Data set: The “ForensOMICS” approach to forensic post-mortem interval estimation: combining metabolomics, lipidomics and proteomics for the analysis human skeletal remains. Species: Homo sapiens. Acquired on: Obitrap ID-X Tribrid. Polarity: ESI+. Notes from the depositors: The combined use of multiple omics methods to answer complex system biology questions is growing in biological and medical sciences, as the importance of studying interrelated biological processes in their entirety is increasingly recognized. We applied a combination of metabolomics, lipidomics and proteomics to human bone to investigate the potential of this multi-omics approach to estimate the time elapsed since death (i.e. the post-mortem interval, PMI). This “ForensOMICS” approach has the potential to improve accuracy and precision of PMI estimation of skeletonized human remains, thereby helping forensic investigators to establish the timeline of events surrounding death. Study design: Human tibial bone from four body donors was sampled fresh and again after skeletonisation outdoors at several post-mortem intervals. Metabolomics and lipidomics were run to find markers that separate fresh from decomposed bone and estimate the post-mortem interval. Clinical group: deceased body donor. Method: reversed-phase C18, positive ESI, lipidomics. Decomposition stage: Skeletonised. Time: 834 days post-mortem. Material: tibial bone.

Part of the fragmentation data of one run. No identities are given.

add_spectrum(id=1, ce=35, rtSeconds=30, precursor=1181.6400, mz_array=[1018.614,570.029,873.156,366.070,227.884,161.082,124.847,122.021,122.016], intensity_array=[1.00,0.85,0.83,0.78,0.77,0.62,0.57,0.55,0.51])

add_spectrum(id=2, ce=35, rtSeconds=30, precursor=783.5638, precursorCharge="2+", mz_array=[173.465,173.455,1507.983,641.353,1299.583,621.638,657.861,545.056,1265.170,219.991,352.789,276.555,239.827,376.856,192.251,155.480,166.263,131.577], intensity_array=[1.00,0.50,0.13,0.12,0.12,0.11,0.11,0.11,0.11,0.11,0.10,0.10,0.10,0.10,0.09,0.08,0.08,0.08])

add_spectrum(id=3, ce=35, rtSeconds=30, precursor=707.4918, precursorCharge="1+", mz_array=[495.270,663.459,607.397,383.145,439.208,551.333,89.060,691.462,244.782,133.087,412.084,94.102,91.117,439.912], intensity_array=[1.00,0.71,0.56,0.52,0.47,0.42,0.26,0.18,0.16,0.13,0.12,0.12,0.11,0.11])

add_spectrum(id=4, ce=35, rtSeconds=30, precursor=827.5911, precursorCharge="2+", mz_array=[173.463,1609.111,173.454,1328.443,1248.472,633.705,550.866,387.434,948.357,141.286,413.862,294.018,158.536,139.523], intensity_array=[1.00,0.13,0.13,0.09,0.08,0.08,0.08,0.08,0.08,0.07,0.07,0.06,0.06,0.06])

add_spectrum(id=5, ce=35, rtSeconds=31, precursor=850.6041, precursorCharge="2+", mz_array=[173.465,147.361,173.456,850.614,147.352,147.371,1331.968,147.381,1248.331,1475.829,609.477,1562.595,363.947,465.812,247.987,191.553,186.099,147.341], intensity_array=[1.00,0.58,0.54,0.31,0.30,0.29,0.26,0.26,0.24,0.23,0.22,0.22,0.22,0.20,0.19,0.19,0.18,0.17])

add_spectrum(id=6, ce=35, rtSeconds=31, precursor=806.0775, mz_array=[133.086,89.060,463.119,171.146,153.939,172.073,102.050,90.063], intensity_array=[1.00,0.97,0.81,0.59,0.58,0.57,0.39,0.33])

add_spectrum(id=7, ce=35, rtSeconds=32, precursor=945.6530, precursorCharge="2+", mz_array=[173.458,173.468,1581.831,1171.950,363.315,889.913,580.610,1220.149,570.703,623.692,201.423,309.799,535.331,363.345,291.271,194.635,161.466,169.962], intensity_array=[1.00,0.21,0.11,0.10,0.10,0.09,0.09,0.09,0.09,0.08,0.08,0.08,0.08,0.08,0.07,0.07,0.06,0.06])

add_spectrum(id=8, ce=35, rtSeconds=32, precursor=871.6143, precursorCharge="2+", mz_array=[173.463,173.454,603.373,935.481,930.902,296.999,480.734,325.723,226.842,184.380,258.078,167.879,241.129,205.422], intensity_array=[1.00,0.19,0.10,0.09,0.08,0.07,0.07,0.07,0.07,0.07,0.07,0.06,0.06,0.06])

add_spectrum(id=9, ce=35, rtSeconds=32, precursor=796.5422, mz_array=[796.545,452.714,373.019,538.854,714.932,561.621,249.796,179.024,120.873,194.929,127.925,115.997], intensity_array=[1.00,0.30,0.27,0.26,0.25,0.23,0.21,0.21,0.20,0.20,0.19,0.14])

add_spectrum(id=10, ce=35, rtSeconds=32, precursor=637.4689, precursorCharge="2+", mz_array=[173.465,147.361,173.455,147.352,147.372,133.086,177.112,147.380,147.341,871.465,901.386,363.352,161.178,281.968,319.492,204.804,210.481,174.247], intensity_array=[1.00,0.72,0.59,0.43,0.34,0.33,0.32,0.28,0.27,0.26,0.24,0.23,0.21,0.20,0.20,0.20,0.19,0.19])

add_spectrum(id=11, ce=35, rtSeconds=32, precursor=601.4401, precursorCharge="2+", mz_array=[173.459,133.086,177.112,417.261,603.408,612.260,371.272,869.026,1124.351,248.590,612.333,168.877,195.725,599.590,253.669,219.531,213.454,243.893], intensity_array=[1.00,0.44,0.21,0.21,0.15,0.14,0.14,0.13,0.12,0.12,0.11,0.11,0.11,0.11,0.10,0.10,0.10,0.09])

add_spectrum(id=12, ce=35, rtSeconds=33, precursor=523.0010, mz_array=[89.060,133.086,82.896,478.257,108.952,362.769], intensity_array=[1.00,0.74,0.51,0.49,0.47,0.44])

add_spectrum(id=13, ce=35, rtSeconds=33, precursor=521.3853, mz_array=[89.060,133.086,105.070,372.025,279.897,110.098,353.745,144.835,83.981,199.210,92.889], intensity_array=[1.00,0.67,0.56,0.56,0.52,0.51,0.51,0.50,0.48,0.48,0.47])

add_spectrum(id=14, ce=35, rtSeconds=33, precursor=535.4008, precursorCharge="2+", mz_array=[173.460,133.086,537.339,348.990,356.980,399.033,198.575,258.593,913.225,221.139,431.273,305.778,152.480,196.235,188.734,169.946,163.340,152.046], intensity_array=[1.00,0.17,0.09,0.08,0.08,0.07,0.06,0.06,0.06,0.06,0.06,0.06,0.06,0.06,0.05,0.05,0.05,0.05])

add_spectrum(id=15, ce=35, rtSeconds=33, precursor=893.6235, mz_array=[279.226,284.231,177.112,298.214,340.347,264.026,327.834,199.167,104.953], intensity_array=[1.00,0.96,0.95,0.91,0.90,0.89,0.86,0.80,0.57])

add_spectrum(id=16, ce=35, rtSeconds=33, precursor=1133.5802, mz_array=[299.233,879.986,663.324,320.787,654.057,531.923,189.160,225.838,239.285,135.830,110.150], intensity_array=[1.00,0.99,0.90,0.85,0.81,0.79,0.76,0.73,0.73,0.59,0.54])

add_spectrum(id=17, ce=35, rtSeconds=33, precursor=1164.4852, mz_array=[958.465,835.456,922.151,189.165,1104.750,208.117,172.788,268.918,139.141,201.174,118.978], intensity_array=[1.00,0.99,0.95,0.94,0.89,0.84,0.82,0.80,0.80,0.78,0.61])

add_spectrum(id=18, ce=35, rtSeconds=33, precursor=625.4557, mz_array=[89.060,302.841,133.085,266.829,589.207,300.321,159.021,520.322,272.903,174.136], intensity_array=[1.00,0.47,0.44,0.43,0.41,0.38,0.37,0.36,0.35,0.34])

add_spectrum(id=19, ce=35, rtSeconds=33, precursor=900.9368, mz_array=[240.920,594.951,825.379,225.092,161.189,212.226,269.247,370.873,117.961,130.067,117.966,120.957,107.117], intensity_array=[1.00,0.99,0.99,0.97,0.95,0.91,0.91,0.85,0.68,0.67,0.67,0.64,0.63])

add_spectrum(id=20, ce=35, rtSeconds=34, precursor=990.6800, mz_array=[300.875,133.086,403.273,269.130,182.993,136.839,109.915], intensity_array=[1.00,0.97,0.92,0.84,0.73,0.60,0.49])

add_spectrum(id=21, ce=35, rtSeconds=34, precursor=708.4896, mz_array=[495.271,708.500,663.460,607.396,439.208,551.334,89.060,383.144,691.470,412.100,133.087,373.962,552.674,472.492,437.932,122.897,243.843], intensity_array=[1.00,0.84,0.69,0.54,0.50,0.49,0.36,0.27,0.22,0.19,0.18,0.18,0.17,0.16,0.15,0.15,0.15])

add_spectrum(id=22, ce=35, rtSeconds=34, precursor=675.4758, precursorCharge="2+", mz_array=[173.458,593.913,597.678,203.365,434.083,192.880,261.949,266.547,262.302,232.942,124.708,169.282,130.757,131.994,122.277], intensity_array=[1.00,0.19,0.19,0.18,0.17,0.17,0.17,0.15,0.15,0.15,0.14,0.14,0.12,0.12,0.12])

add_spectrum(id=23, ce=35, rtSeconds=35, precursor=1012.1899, mz_array=[133.085,326.137,373.455,461.663,235.288,430.396,150.070,109.122,105.966], intensity_array=[1.00,0.69,0.57,0.57,0.56,0.56,0.47,0.38,0.36])

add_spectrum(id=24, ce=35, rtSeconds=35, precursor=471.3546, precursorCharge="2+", mz_array=[173.460,147.363,147.353,133.086,147.372,147.382,295.793,353.607,637.275,362.723,600.993,541.074,147.334,147.342,188.076,163.370,191.050,170.504], intensity_array=[1.00,0.35,0.28,0.24,0.18,0.15,0.15,0.15,0.14,0.13,0.13,0.13,0.13,0.12,0.11,0.11,0.10,0.10])

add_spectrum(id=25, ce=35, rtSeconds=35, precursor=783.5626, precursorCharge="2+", mz_array=[173.457,173.466,1247.799,1486.602,488.286,133.086,164.573,201.062,631.679,221.860,313.570,136.479,139.675,158.858,140.805,137.812], intensity_array=[1.00,0.59,0.14,0.13,0.11,0.11,0.10,0.10,0.10,0.10,0.10,0.09,0.09,0.08,0.08,0.08])

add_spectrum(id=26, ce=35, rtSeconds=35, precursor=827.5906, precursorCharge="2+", mz_array=[173.461,1608.039,1307.645,879.069,252.895,1073.685,279.875,174.222,205.561,150.898,153.230,137.622,145.883], intensity_array=[1.00,0.08,0.08,0.07,0.07,0.07,0.06,0.06,0.05,0.05,0.05,0.05,0.05])

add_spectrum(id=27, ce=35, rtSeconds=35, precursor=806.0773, mz_array=[89.060,133.086,705.226,719.718,276.088,206.840,293.340,223.077,146.038,151.006,161.813,110.119,120.111,97.097,109.922,96.023], intensity_array=[1.00,0.81,0.66,0.56,0.54,0.53,0.48,0.46,0.46,0.44,0.43,0.37,0.33,0.33,0.31,0.29])

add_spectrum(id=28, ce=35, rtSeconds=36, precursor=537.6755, mz_array=[89.060,133.086,376.234,383.456,449.160,225.164,87.044,342.095,101.935,152.997,367.268,122.990,344.350], intensity_array=[1.00,0.50,0.41,0.38,0.32,0.31,0.30,0.30,0.30,0.29,0.28,0.28,0.28])

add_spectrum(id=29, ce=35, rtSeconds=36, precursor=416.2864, mz_array=[89.060,133.086,290.329,258.198,352.778,221.264,131.139], intensity_array=[1.00,0.91,0.49,0.48,0.46,0.44,0.43])

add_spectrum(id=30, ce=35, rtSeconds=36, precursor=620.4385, mz_array=[620.440,603.411,89.060,133.086,277.216,177.112,275.836,164.929,551.457,98.984,489.986,288.324], intensity_array=[1.00,0.35,0.35,0.28,0.22,0.22,0.14,0.13,0.13,0.13,0.12,0.11])

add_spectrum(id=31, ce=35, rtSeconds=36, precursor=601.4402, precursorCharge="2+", mz_array=[173.461,133.086,417.260,177.112,208.112,332.861,716.991,200.780,338.155,229.525,220.879,263.326,111.538,288.179,237.608,137.163,129.981,113.358], intensity_array=[1.00,0.26,0.13,0.13,0.08,0.08,0.08,0.07,0.07,0.07,0.07,0.07,0.06,0.06,0.06,0.06,0.06,0.05])

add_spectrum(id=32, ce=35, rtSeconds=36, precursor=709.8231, mz_array=[133.087,89.060,664.463,384.148,495.270,496.272,383.144,440.210,439.206,552.331,531.000,659.195,327.081,138.074,179.848,207.133,170.020,238.921], intensity_array=[1.00,1.00,0.75,0.63,0.59,0.58,0.56,0.55,0.43,0.38,0.36,0.35,0.35,0.35,0.33,0.32,0.31,0.30])

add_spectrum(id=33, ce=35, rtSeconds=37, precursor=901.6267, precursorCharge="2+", mz_array=[173.464,173.454,1257.490,603.531,1352.337,1240.846,1253.257,210.590,253.677,298.004,155.225,152.779,198.819], intensity_array=[1.00,0.31,0.10,0.10,0.10,0.10,0.10,0.08,0.08,0.07,0.07,0.06,0.06])

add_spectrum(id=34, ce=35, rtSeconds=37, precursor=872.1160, mz_array=[561.849,274.138,408.802,315.905,218.775,237.806,162.204,245.776,123.003], intensity_array=[1.00,0.94,0.94,0.93,0.85,0.79,0.79,0.75,0.70])

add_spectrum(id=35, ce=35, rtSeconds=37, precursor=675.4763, mz_array=[89.060,203.175,267.811,513.512,410.306,372.438,463.275,418.958,87.044,193.197,460.658], intensity_array=[1.00,0.58,0.53,0.51,0.51,0.48,0.47,0.46,0.45,0.44,0.44])

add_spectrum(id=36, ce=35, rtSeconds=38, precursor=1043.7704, mz_array=[715.985,887.961,690.764,828.506,593.412,648.084,280.941,728.990,906.055,169.119,177.028,168.037,163.943,122.031,115.937], intensity_array=[1.00,0.98,0.96,0.94,0.93,0.91,0.90,0.88,0.83,0.75,0.73,0.71,0.67,0.52,0.48])

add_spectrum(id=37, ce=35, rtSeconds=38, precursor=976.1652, mz_array=[189.159,374.025,343.090,377.686,374.184,175.839,162.888,133.053,151.167,133.087,117.884], intensity_array=[1.00,0.87,0.86,0.85,0.84,0.77,0.70,0.66,0.66,0.63,0.55])

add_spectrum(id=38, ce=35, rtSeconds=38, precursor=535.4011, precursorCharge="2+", mz_array=[173.465,133.086,147.359,173.455,177.112,547.334,147.349,147.339,147.378,147.370,600.212,238.304,179.866,147.330,323.082,172.915,140.622,117.991], intensity_array=[1.00,0.96,0.75,0.61,0.36,0.33,0.33,0.33,0.29,0.26,0.26,0.24,0.23,0.22,0.22,0.20,0.19,0.19])

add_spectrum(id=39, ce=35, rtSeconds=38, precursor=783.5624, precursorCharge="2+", mz_array=[173.465,173.455,852.808,796.737,652.416,133.086,681.518,554.340,1111.090,868.905,271.243,289.075,265.522,227.453,799.668,250.044,262.336,167.111], intensity_array=[1.00,0.64,0.15,0.13,0.13,0.13,0.12,0.12,0.12,0.11,0.11,0.11,0.11,0.11,0.10,0.09,0.09,0.09])

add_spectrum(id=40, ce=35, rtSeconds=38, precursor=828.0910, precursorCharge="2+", mz_array=[173.462,411.237,287.386,416.532,504.637,440.889,344.705,195.586,207.491,139.778,145.535,142.867], intensity_array=[1.00,0.09,0.08,0.08,0.07,0.07,0.07,0.07,0.06,0.06,0.05,0.05])

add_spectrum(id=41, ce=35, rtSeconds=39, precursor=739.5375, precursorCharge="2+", mz_array=[173.460,888.316,516.085,1346.580,1275.497,305.394,378.393,701.056,218.316,236.352,221.237,238.702,163.215,135.790,142.197,148.067], intensity_array=[1.00,0.07,0.07,0.07,0.07,0.07,0.07,0.06,0.06,0.06,0.05,0.05,0.05,0.05,0.04,0.04])

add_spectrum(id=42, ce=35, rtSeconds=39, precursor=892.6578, mz_array=[133.086,682.996,869.248,177.112,772.879,736.752,269.187,262.866,117.081,116.094,100.972], intensity_array=[1.00,0.71,0.70,0.69,0.62,0.60,0.58,0.52,0.40,0.34,0.32])

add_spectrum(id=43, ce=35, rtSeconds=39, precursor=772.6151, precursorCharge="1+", mz_array=[89.060,133.086,701.205,439.366,699.815,697.928,105.034,125.143,115.959,116.080], intensity_array=[1.00,0.61,0.48,0.47,0.46,0.46,0.32,0.32,0.31,0.31])

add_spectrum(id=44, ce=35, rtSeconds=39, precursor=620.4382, mz_array=[620.442,89.060,603.409,277.217,133.086,491.287,154.844,381.313,438.140,307.149,164.921,87.004,305.944,537.177,83.948], intensity_array=[1.00,0.32,0.32,0.24,0.23,0.21,0.14,0.13,0.13,0.13,0.13,0.12,0.12,0.12,0.11])

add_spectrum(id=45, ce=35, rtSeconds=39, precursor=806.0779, mz_array=[459.665,133.086,386.412,378.469,89.060,157.858,115.044,131.898,113.963], intensity_array=[1.00,0.99,0.96,0.91,0.86,0.65,0.56,0.53,0.53])

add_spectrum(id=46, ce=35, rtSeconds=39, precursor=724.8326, mz_array=[89.060,133.086,177.113,190.026,347.038,452.000,291.272,300.729,531.455,171.079,111.967], intensity_array=[1.00,0.35,0.31,0.19,0.18,0.17,0.17,0.17,0.16,0.15,0.15])

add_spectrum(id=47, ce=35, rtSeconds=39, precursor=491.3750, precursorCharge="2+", mz_array=[173.458,288.922,147.356,173.467,177.112,147.376,147.367,220.935,133.086,808.180,147.337,424.836,344.772,278.670,149.025,152.929,143.656,182.232], intensity_array=[1.00,0.48,0.45,0.35,0.27,0.26,0.25,0.24,0.20,0.19,0.19,0.19,0.16,0.16,0.16,0.15,0.15,0.14])

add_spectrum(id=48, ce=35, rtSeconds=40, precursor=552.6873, mz_array=[89.060,133.086,406.152,125.902,105.902,73.028,208.869,174.115,465.801], intensity_array=[1.00,0.77,0.50,0.45,0.45,0.43,0.42,0.39,0.38])

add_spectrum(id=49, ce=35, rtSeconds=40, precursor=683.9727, mz_array=[89.060,525.721,310.694,156.086,654.686,91.057,495.518,82.083,631.807,417.163,363.261,341.834,98.049,615.200,248.866,560.301,92.927,310.884], intensity_array=[1.00,0.62,0.61,0.58,0.57,0.54,0.52,0.52,0.52,0.51,0.51,0.49,0.49,0.48,0.46,0.46,0.45,0.45])

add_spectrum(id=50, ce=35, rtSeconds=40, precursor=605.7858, mz_array=[453.248,320.951,512.592,236.103,488.822,356.157,240.997,358.923], intensity_array=[1.00,0.97,0.95,0.92,0.90,0.89,0.87,0.82])

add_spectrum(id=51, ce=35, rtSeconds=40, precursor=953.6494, mz_array=[712.552,621.642,834.111,501.304,224.852,133.086,122.020,118.093,103.911], intensity_array=[1.00,0.92,0.86,0.84,0.78,0.64,0.56,0.54,0.51])

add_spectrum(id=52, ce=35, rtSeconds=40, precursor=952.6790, mz_array=[525.397,675.340,470.176,138.915,142.144,98.022], intensity_array=[1.00,0.83,0.82,0.65,0.65,0.46])

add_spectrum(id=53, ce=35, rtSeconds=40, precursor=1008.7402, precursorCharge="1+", mz_array=[586.431,654.385,292.186,475.369,489.672,206.891,172.111,119.989,144.122], intensity_array=[1.00,0.97,0.80,0.76,0.75,0.73,0.71,0.63,0.58])

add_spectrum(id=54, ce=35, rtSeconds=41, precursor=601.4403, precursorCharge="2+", mz_array=[173.462,133.086,177.112,417.258,731.058,1118.594,557.250,701.385,191.991,177.611,166.998,175.544,242.139,329.812,169.843,185.430,128.920,152.375], intensity_array=[1.00,0.37,0.20,0.13,0.13,0.12,0.11,0.10,0.10,0.09,0.09,0.09,0.09,0.09,0.08,0.08,0.07,0.07])

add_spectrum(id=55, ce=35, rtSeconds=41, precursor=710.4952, mz_array=[89.060,87.045,133.087,431.124,482.399,398.943,611.029,153.970,236.034,573.789,701.667,121.853,172.036], intensity_array=[1.00,0.58,0.48,0.29,0.29,0.28,0.28,0.26,0.25,0.25,0.25,0.24,0.24])

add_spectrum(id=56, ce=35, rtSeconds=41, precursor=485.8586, mz_array=[89.060,177.112,87.044,134.009,132.077,329.751,110.020,422.725,75.030,182.105,76.937], intensity_array=[1.00,0.44,0.42,0.40,0.38,0.37,0.37,0.37,0.36,0.35,0.31])

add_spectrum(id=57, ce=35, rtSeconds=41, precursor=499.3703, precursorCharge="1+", mz_array=[294.879,89.060,164.920,133.086,362.868,430.791,313.898,242.819,495.299,467.892,463.050], intensity_array=[1.00,0.86,0.70,0.64,0.62,0.58,0.50,0.45,0.45,0.42,0.40])

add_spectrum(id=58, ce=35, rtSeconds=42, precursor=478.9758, mz_array=[173.461,147.360,147.349,147.369,89.060,147.379,346.117,261.708,161.784,83.280,81.168,147.340], intensity_array=[1.00,0.43,0.27,0.23,0.23,0.14,0.13,0.13,0.12,0.12,0.12,0.11])

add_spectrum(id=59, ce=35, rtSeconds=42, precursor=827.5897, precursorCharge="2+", mz_array=[173.461,1145.252,1004.737,1471.442,932.047,613.520,853.331,263.288,296.718,188.372], intensity_array=[1.00,0.09,0.09,0.08,0.08,0.07,0.07,0.07,0.06,0.06])

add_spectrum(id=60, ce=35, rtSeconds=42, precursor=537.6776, mz_array=[89.060,338.920,396.185,80.078,219.900,265.320,279.926], intensity_array=[1.00,0.57,0.52,0.51,0.50,0.50,0.49])

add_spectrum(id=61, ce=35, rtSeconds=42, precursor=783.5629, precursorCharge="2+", mz_array=[173.461,133.086,1560.840,700.640,975.771,563.597,685.498,759.018,188.513,748.090,764.275,631.278,238.803,171.271,254.514,203.333,217.302,243.592], intensity_array=[1.00,0.09,0.09,0.09,0.09,0.09,0.09,0.08,0.08,0.08,0.08,0.08,0.08,0.07,0.07,0.07,0.07,0.07])

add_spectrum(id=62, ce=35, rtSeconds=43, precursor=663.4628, mz_array=[663.462,495.266,551.328,439.203,607.391,327.077,383.141,517.765,193.062,116.136,183.868,310.729,104.997], intensity_array=[1.00,0.38,0.29,0.27,0.24,0.18,0.17,0.08,0.08,0.07,0.07,0.06,0.06])

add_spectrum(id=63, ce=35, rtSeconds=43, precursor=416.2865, mz_array=[371.229,89.060,244.114,358.110,66.932,90.968], intensity_array=[1.00,0.78,0.69,0.69,0.63,0.57])

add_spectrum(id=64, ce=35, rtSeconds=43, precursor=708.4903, mz_array=[663.459,708.499,495.270,607.397,551.333,439.208,133.087,89.060,383.145,277.218,661.992,226.166,138.048,454.365,175.931], intensity_array=[1.00,0.81,0.75,0.45,0.44,0.34,0.26,0.24,0.24,0.16,0.14,0.14,0.14,0.13,0.11])

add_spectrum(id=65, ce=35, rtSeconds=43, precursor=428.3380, mz_array=[173.458,173.467,164.920,92.782,94.111,84.705,71.184,94.747,75.165,90.575,90.562,152.292,89.060], intensity_array=[1.00,0.17,0.11,0.10,0.09,0.09,0.09,0.09,0.09,0.08,0.08,0.08,0.08])

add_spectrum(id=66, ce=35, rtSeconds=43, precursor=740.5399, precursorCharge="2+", mz_array=[173.462,147.361,147.351,901.902,147.331,133.086,740.529,147.380,324.004,147.341,1059.401,328.872,285.309,147.370,166.614,240.525,313.887,180.942], intensity_array=[1.00,0.44,0.25,0.19,0.18,0.17,0.17,0.17,0.15,0.14,0.14,0.14,0.14,0.13,0.13,0.13,0.13,0.13])

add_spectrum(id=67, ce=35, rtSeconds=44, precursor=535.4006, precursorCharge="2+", mz_array=[133.086,173.457,173.466,177.112,406.749,134.089,497.446,296.482,296.944,289.686,510.712,406.055,723.433,218.069,264.328,149.356,138.776,164.147], intensity_array=[1.00,0.63,0.39,0.32,0.30,0.20,0.18,0.18,0.18,0.18,0.18,0.18,0.18,0.17,0.17,0.15,0.15,0.13])

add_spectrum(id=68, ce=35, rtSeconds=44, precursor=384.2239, mz_array=[117.091,175.133,315.076,206.237,70.010,198.917,292.309], intensity_array=[1.00,0.58,0.36,0.29,0.28,0.27,0.26])

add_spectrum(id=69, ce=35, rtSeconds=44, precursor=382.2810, mz_array=[164.921,115.075,237.031,269.899,181.940,98.101,232.937,196.128,246.190], intensity_array=[1.00,0.90,0.42,0.41,0.40,0.38,0.38,0.38,0.34])

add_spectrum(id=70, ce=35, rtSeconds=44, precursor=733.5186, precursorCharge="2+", mz_array=[173.461,379.812,1181.741,133.086,972.250,516.487,395.322,182.767,264.268,445.850,224.069,199.063,341.821,207.144,156.306,166.726,137.862,142.455], intensity_array=[1.00,0.14,0.13,0.13,0.13,0.12,0.12,0.12,0.12,0.12,0.11,0.10,0.10,0.10,0.10,0.09,0.09,0.08])

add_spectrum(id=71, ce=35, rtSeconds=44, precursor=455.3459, mz_array=[89.060,133.086,188.045,312.830], intensity_array=[1.00,0.80,0.65,0.60])

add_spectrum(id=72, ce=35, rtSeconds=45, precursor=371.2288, mz_array=[147.065,268.263,129.055,101.060,82.935,253.868,268.825,98.884], intensity_array=[1.00,0.69,0.67,0.59,0.59,0.56,0.50,0.43])

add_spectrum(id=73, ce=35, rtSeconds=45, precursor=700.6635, mz_array=[89.060,133.087,324.987,313.214,174.804,683.536], intensity_array=[1.00,0.72,0.23,0.23,0.22,0.22])

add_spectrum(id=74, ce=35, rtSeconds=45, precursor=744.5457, mz_array=[89.060,133.086,727.560,416.926,499.384,260.191,483.494,128.155,143.811,127.980,111.852,120.105,106.133], intensity_array=[1.00,0.87,0.74,0.44,0.42,0.42,0.41,0.36,0.36,0.34,0.30,0.26,0.26])
